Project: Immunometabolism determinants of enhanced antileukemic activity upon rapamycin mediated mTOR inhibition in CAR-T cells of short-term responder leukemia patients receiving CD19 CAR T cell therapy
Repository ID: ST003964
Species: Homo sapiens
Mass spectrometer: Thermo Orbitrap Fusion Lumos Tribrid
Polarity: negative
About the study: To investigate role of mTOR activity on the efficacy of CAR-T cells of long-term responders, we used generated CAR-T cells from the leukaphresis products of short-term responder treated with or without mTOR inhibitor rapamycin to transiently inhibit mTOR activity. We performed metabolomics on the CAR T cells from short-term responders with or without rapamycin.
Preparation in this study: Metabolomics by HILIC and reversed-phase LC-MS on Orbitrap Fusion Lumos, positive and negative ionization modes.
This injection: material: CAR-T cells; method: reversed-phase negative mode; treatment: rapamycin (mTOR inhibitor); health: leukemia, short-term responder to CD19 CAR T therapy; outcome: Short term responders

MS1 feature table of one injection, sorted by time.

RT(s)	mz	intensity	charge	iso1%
956	173.0819	2.2e5	-	-
956	229.0094	3.7e5	-	-
957	188.9979	4.6e5	-	-
957	451.3797	3.1e5	-	-
957	200.9980	2.7e5	-	-
958	484.9866	2.2e5	-	-
959	675.0456	3.0e5	-	-
959	715.0378	2.8e5	-	-
959	591.0090	2.4e5	-	-
959	545.0433	2.2e5	-	-
959	209.0041	7.0e5	-	-
959	133.9236	6.6e5	-	-
959	176.9980	6.3e5	-	-
959	152.9969	5.0e5	-	-
959	565.0487	4.8e5	-	-
959	559.0409	4.7e5	-	-
959	609.0385	3.6e5	-	-
959	127.0012	3.6e5	-	-
959	441.0366	3.2e5	-	-
959	178.9934	3.1e5	-	-
959	725.0415	3.0e5	-	-
959	136.8917	2.9e5	-	-
959	395.0332	2.9e5	-	-
959	765.0344	2.7e5	-	-
959	579.0085	2.7e5	-	-
959	423.0272	2.6e5	-	-
959	525.0556	2.6e5	-	-
959	573.0374	2.5e5	-	-
959	635.0156	2.0e5	-	-
960	142.9290	5.0e5	-	-
960	355.1582	3.2e5	-	-
960	317.0231	2.5e5	-	-
960	130.9290	2.4e5	-	-
960	185.0030	2.3e5	-	-
960	523.0400	2.2e5	-	-
960	495.0279	6.7e5	-	-
960	593.0440	4.0e5	-	-
960	146.9219	3.7e5	-	-
960	331.0202	3.2e5	-	-
960	729.0187	3.0e5	-	-
960	605.0264	2.8e5	-	-
960	102.9320	2.7e5	-	-
960	427.0401	2.3e5	-	-
960	521.0437	2.3e5	-	-
960	392.0046	2.1e5	-	-
960	243.1602	2.0e5	-	-
961	527.0343	4.9e5	-	-
961	113.9262	4.4e5	-	-
961	613.0124	2.7e5	-	-
961	503.0342	2.5e5	-	-
961	190.9937	3.6e5	-	-
961	553.0318	2.7e5	-	-
961	775.0377	2.4e5	-	-
961	450.9840	2.1e5	-	-
962	305.0230	5.2e5	-	-
962	205.0093	4.0e5	-	-
962	221.0041	3.1e5	-	-
962	285.0165	2.9e5	-	-
962	390.9840	2.6e5	-	-
962	407.0334	1.9e5	-	-
963	223.0199	4.2e5	-	-
963	701.0228	3.7e5	-	-
963	313.2388	3.3e5	-	-
963	439.3797	2.9e5	-	-
963	571.0218	2.8e5	-	-
964	226.9947	6.3e5	-	-
964	186.9988	3.6e5	-	-
964	743.0327	2.7e5	-	-
964	625.0122	2.5e5	-	-
964	406.0205	2.4e5	-	-
964	551.0331	6.2e5	-	-
964	242.9868	5.2e5	-	-
964	633.0360	4.3e5	-	-
964	679.0208	3.7e5	-	-
964	159.0074	3.3e5	-	-
964	154.9926	3.0e5	-	-
964	627.0289	3.0e5	-	-
964	128.9285	2.5e5	-	-
964	597.0558	2.5e5	-	-
964	613.0315	2.5e5	-	-
965	525.0371	2.4e5	-	-
965	583.0395	5.0e5	-	-
966	254.9865	6.5e5	-	-
966	253.0103	2.9e5	-	-
966	275.0123	2.3e5	-	-
966	521.0434	2.2e5	-	-
966	334.9771	2.1e5	-	-
966	201.0769	2.0e5	-	-
967	599.0353	2.8e5	-	-
967	591.0278	2.8e5	-	-
967	164.9969	2.6e5	-	-
967	297.0168	2.2e5	-	-
967	545.0436	2.2e5	-	-
967	173.0031	3.4e5	-	-
967	575.0349	2.6e5	-	-
967	287.0323	2.0e5	-	-
968	683.0322	3.7e5	-	-
968	645.0194	2.6e5	-	-
968	171.0074	2.1e5	-	-
969	212.9977	3.1e5	-	-
969	494.9904	2.8e5	-	-
969	424.3800	2.5e5	-	-
969	761.0234	2.2e5	-	-
969	537.0380	2.1e5	-	-
969	455.0341	1.9e5	-	-
969	307.0188	3.2e5	-	-
969	116.9957	2.4e5	-	-
969	595.0017	2.2e5	-	-
970	579.0082	2.7e5	-	-
970	531.0465	2.3e5	-	-
970	330.9825	2.6e5	-	-
970	180.9894	2.4e5	-	-
970	639.0285	2.2e5	-	-
970	224.9975	2.2e5	-	-
971	571.0409	2.8e5	-	-
971	725.0413	2.3e5	-	-
971	327.0251	2.2e5	-	-
971	525.0556	2.2e5	-	-
973	765.0351	2.2e5	-	-
973	290.9878	5.6e5	-	-
975	665.0057	2.3e5	-	-
975	392.9808	2.1e5	-	-
975	632.9994	2.1e5	-	-
975	185.0031	1.6e5	-	-
977	575.0533	2.1e5	-	-
977	677.0263	2.0e5	-	-
978	615.0458	2.7e5	-	-
978	390.9839	2.1e5	-	-
979	504.9929	2.2e5	-	-
979	236.9793	2.1e5	-	-
980	669.0171	4.1e5	-	-
980	775.0366	2.6e5	-	-
980	591.0093	2.6e5	-	-
980	675.0447	2.1e5	-	-
980	286.9762	1.9e5	-	-
980	224.9964	1.9e5	-	-
980	591.5722	2.9e5	-	-
980	575.0349	2.4e5	-	-
980	593.0253	2.4e5	-	-
981	603.0091	2.9e5	-	-
981	571.0219	2.7e5	-	-
981	747.0433	2.0e5	-	-
981	655.1593	4.3e5	-	-
981	697.0460	2.6e5	-	-
981	359.9981	1.9e5	-	-
982	313.0787	5.5e5	-	-
982	239.0596	2.5e5	-	-
983	165.0409	4.8e5	-	-
983	552.9924	2.0e5	-	-
983	573.0374	2.0e5	-	-
984	441.0364	2.9e5	-	-
984	761.0228	2.6e5	-	-
984	515.0336	2.4e5	-	-
984	637.0110	3.3e5	-	-
985	192.9894	3.6e5	-	-
985	645.0196	2.7e5	-	-
985	641.0246	2.1e5	-	-
986	309.1742	4.7e5	-	-
986	338.9885	6.6e5	-	-
987	422.9906	4.4e5	-	-
987	238.0721	3.1e5	-	-
987	631.0029	2.8e5	-	-
987	142.9926	2.6e5	-	-
987	390.9840	2.5e5	-	-
987	236.9793	2.1e5	-	-
988	625.0121	2.5e5	-	-
988	632.9991	2.0e5	-	-
989	294.9829	3.7e5	-	-
989	605.0049	3.5e5	-	-
989	497.4211	2.6e5	-	-
989	466.0208	2.1e5	-	-
990	130.9926	4.6e5	-	-
990	665.0051	3.0e5	-	-
990	348.9921	6.6e5	-	-
990	325.0096	5.6e5	-	-
990	548.9995	4.6e5	-	-
990	366.9834	4.3e5	-	-
990	256.9853	4.2e5	-	-
990	244.9850	4.1e5	-	-
990	204.9893	3.5e5	-	-
990	697.0116	3.4e5	-	-
990	330.9822	2.8e5	-	-
990	450.9841	2.7e5	-	-
990	605.0264	2.6e5	-	-
990	171.0074	2.3e5	-	-
990	406.0203	2.3e5	-	-
991	258.9812	4.6e5	-	-
991	208.9843	2.8e5	-	-
991	775.0376	2.3e5	-	-
991	743.0318	3.1e5	-	-
991	128.9968	3.1e5	-	-
991	562.9953	3.1e5	-	-
991	504.9928	3.0e5	-	-
991	591.0279	2.8e5	-	-
991	530.9892	2.2e5	-	-
992	583.0210	3.1e5	-	-
992	609.0180	3.0e5	-	-
992	571.0407	2.7e5	-	-
992	341.0220	2.1e5	-	-
992	255.0260	2.0e5	-	-
992	400.9875	4.5e5	-	-
992	328.9858	3.6e5	-	-
992	635.0156	2.9e5	-	-
993	571.0022	3.5e5	-	-
993	378.9833	3.4e5	-	-
993	416.9809	3.1e5	-	-
993	162.9825	2.8e5	-	-
994	170.9875	6.3e5	-	-
994	545.0249	6.3e5	-	-
994	360.9919	5.5e5	-	-
994	194.9884	4.6e5	-	-
994	282.9811	4.2e5	-	-
994	583.0016	4.1e5	-	-
994	146.9875	4.1e5	-	-
994	414.9843	3.7e5	-	-
994	526.9964	3.7e5	-	-
994	733.0285	3.4e5	-	-
994	607.0219	3.3e5	-	-
994	356.9792	3.3e5	-	-
994	589.0122	3.1e5	-	-
994	392.9806	3.0e5	-	-
994	665.0419	2.7e5	-	-
994	159.0074	2.1e5	-	-
995	535.0215	6.7e5	-	-
995	469.0116	6.2e5	-	-
995	298.9939	6.2e5	-	-
995	464.9995	6.2e5	-	-
995	478.9962	5.6e5	-	-
995	278.9873	5.0e5	-	-
995	404.9806	4.8e5	-	-
995	362.9891	4.5e5	-	-
995	424.9873	4.4e5	-	-
995	514.9961	4.1e5	-	-
995	577.0113	4.0e5	-	-
995	417.0365	3.8e5	-	-
995	572.9984	3.8e5	-	-
995	617.0252	3.8e5	-	-
995	581.0057	3.8e5	-	-
995	551.0152	3.6e5	-	-
995	729.0173	3.6e5	-	-
995	538.9961	3.5e5	-	-
995	557.0055	3.5e5	-	-
995	482.9900	3.4e5	-	-
995	528.9930	3.3e5	-	-
995	409.0300	3.3e5	-	-
995	518.9895	3.3e5	-	-
995	536.9993	3.3e5	-	-
995	560.9988	3.3e5	-	-
995	467.4104	3.2e5	-	-
995	221.0041	3.1e5	-	-
995	486.9833	2.9e5	-	-
995	462.9841	2.7e5	-	-
995	243.0061	2.4e5	-	-
995	354.9833	6.9e5	-	-
995	511.0024	6.6e5	-	-
995	497.0058	6.6e5	-	-
995	318.9825	6.2e5	-	-
995	266.9867	6.0e5	-	-
995	452.9989	5.9e5	-	-
995	345.0156	5.9e5	-	-
995	425.0055	5.8e5	-	-
995	476.9997	5.2e5	-	-
995	587.0145	5.2e5	-	-
995	316.9860	4.6e5	-	-
995	444.9936	4.6e5	-	-
995	516.9930	4.2e5	-	-
995	402.9843	4.0e5	-	-
995	448.9868	3.9e5	-	-
995	559.0025	3.7e5	-	-
995	711.0267	3.7e5	-	-
995	389.0226	3.5e5	-	-
995	368.9807	3.4e5	-	-
995	465.0545	2.8e5	-	-
995	571.0218	2.6e5	-	-
995	392.0045	2.6e5	-	-
995	395.0328	2.3e5	-	-
996	292.9851	6.0e5	-	-
996	420.9928	5.8e5	-	-
996	483.0452	5.5e5	-	-
996	541.0127	4.6e5	-	-
996	340.9850	4.5e5	-	-
996	540.9926	3.9e5	-	-
996	364.9860	3.6e5	-	-
996	426.9837	3.5e5	-	-
996	494.9904	3.3e5	-	-
996	474.9836	2.7e5	-	-
997	346.9946	6.8e5	-	-
997	322.9772	5.5e5	-	-
997	372.9916	5.3e5	-	-
997	615.0084	3.9e5	-	-
997	492.9931	3.5e5	-	-
997	613.0124	3.5e5	-	-
997	342.9831	4.2e5	-	-
997	470.9895	3.5e5	-	-
997	496.9868	3.4e5	-	-
997	424.0110	3.3e5	-	-
997	599.0351	3.1e5	-	-
997	547.0583	2.7e5	-	-
997	285.0164	2.4e5	-	-
997	334.9770	2.2e5	-	-
997	583.0207	2.2e5	-	-
998	467.0337	6.2e5	-	-
998	398.9897	5.9e5	-	-
998	629.0243	4.5e5	-	-
998	270.9813	3.9e5	-	-
998	412.9872	3.6e5	-	-
998	320.9799	3.0e5	-	-
998	493.0492	3.0e5	-	-
998	521.0432	2.3e5	-	-
998	394.9957	5.9e5	-	-
998	432.9935	5.8e5	-	-
998	312.9913	5.7e5	-	-
998	577.0315	5.2e5	-	-
998	595.0223	5.1e5	-	-
998	297.1531	4.2e5	-	-
998	218.9884	4.0e5	-	-
998	484.9868	3.4e5	-	-
998	627.0289	3.2e5	-	-
998	361.1665	2.1e5	-	-
999	531.0088	6.9e5	-	-
999	563.0151	6.0e5	-	-
999	512.9988	4.8e5	-	-
999	550.9955	4.4e5	-	-
999	410.9900	4.2e5	-	-
999	579.0085	3.3e5	-	-
999	460.9871	2.9e5	-	-
999	421.0296	2.9e5	-	-
999	456.0171	2.4e5	-	-
999	253.0103	2.3e5	-	-
999	525.0368	2.3e5	-	-
999	493.0120	6.9e5	-	-
999	387.0073	6.1e5	-	-
999	404.9993	5.7e5	-	-
999	446.9903	5.4e5	-	-
999	553.0122	5.3e5	-	-
999	306.9825	3.3e5	-	-
999	593.0254	3.2e5	-	-
999	416.9809	2.7e5	-	-
999	581.0442	2.2e5	-	-
1000	593.0055	3.7e5	-	-
1000	533.0243	3.4e5	-	-
1000	443.0335	2.8e5	-	-
1000	464.9807	2.3e5	-	-
1001	331.0006	6.9e5	-	-
1001	436.9867	6.4e5	-	-
1001	488.9992	6.2e5	-	-
1001	511.0398	5.7e5	-	-
1001	557.0246	5.6e5	-	-
1001	312.1722	5.5e5	-	-
1001	509.0059	5.2e5	-	-
1001	388.9859	5.0e5	-	-
1001	547.0023	3.7e5	-	-
1001	523.0399	3.7e5	-	-
1001	506.9897	3.3e5	-	-
1001	433.0298	3.2e5	-	-
1001	379.1560	3.0e5	-	-
1001	372.9741	2.7e5	-	-
1001	423.0265	2.6e5	-	-
1002	523.0018	5.9e5	-	-
1002	611.0339	4.5e5	-	-
1002	591.0093	3.1e5	-	-
1002	438.9836	2.1e5	-	-
1002	543.0088	6.1e5	-	-
1002	521.0057	6.0e5	-	-
1002	434.9903	6.0e5	-	-
1002	597.0182	5.4e5	-	-
1002	304.9855	4.4e5	-	-
1002	452.9229	4.2e5	-	-
1002	391.0201	3.2e5	-	-
1002	675.0456	3.2e5	-	-
1002	231.0057	3.0e5	-	-
1002	201.1133	2.9e5	-	-
1002	742.5396	2.6e5	-	-
1002	552.9929	2.6e5	-	-
1002	595.0017	2.5e5	-	-
1002	571.0406	2.4e5	-	-
1002	118.9267	2.4e5	-	-
1002	375.0259	2.4e5	-	-
1003	477.0178	6.7e5	-	-
1003	525.0184	6.1e5	-	-
1003	555.0079	6.0e5	-	-
1003	517.0307	5.8e5	-	-
1003	456.9932	5.7e5	-	-
1003	480.9927	5.5e5	-	-
1003	527.0146	5.4e5	-	-
1003	442.9963	5.1e5	-	-
1003	458.9898	5.0e5	-	-
1003	543.0465	4.3e5	-	-
1003	573.0191	4.0e5	-	-
1003	693.0361	3.7e5	-	-
1003	449.0432	3.4e5	-	-
1003	508.9863	3.0e5	-	-
1003	639.0282	2.9e5	-	-
1003	521.0435	2.6e5	-	-
1003	441.0363	2.4e5	-	-
1003	565.0114	6.6e5	-	-
1003	490.9956	6.2e5	-	-
1003	561.0368	6.1e5	-	-
1003	575.0531	2.9e5	-	-
1003	587.0361	2.8e5	-	-
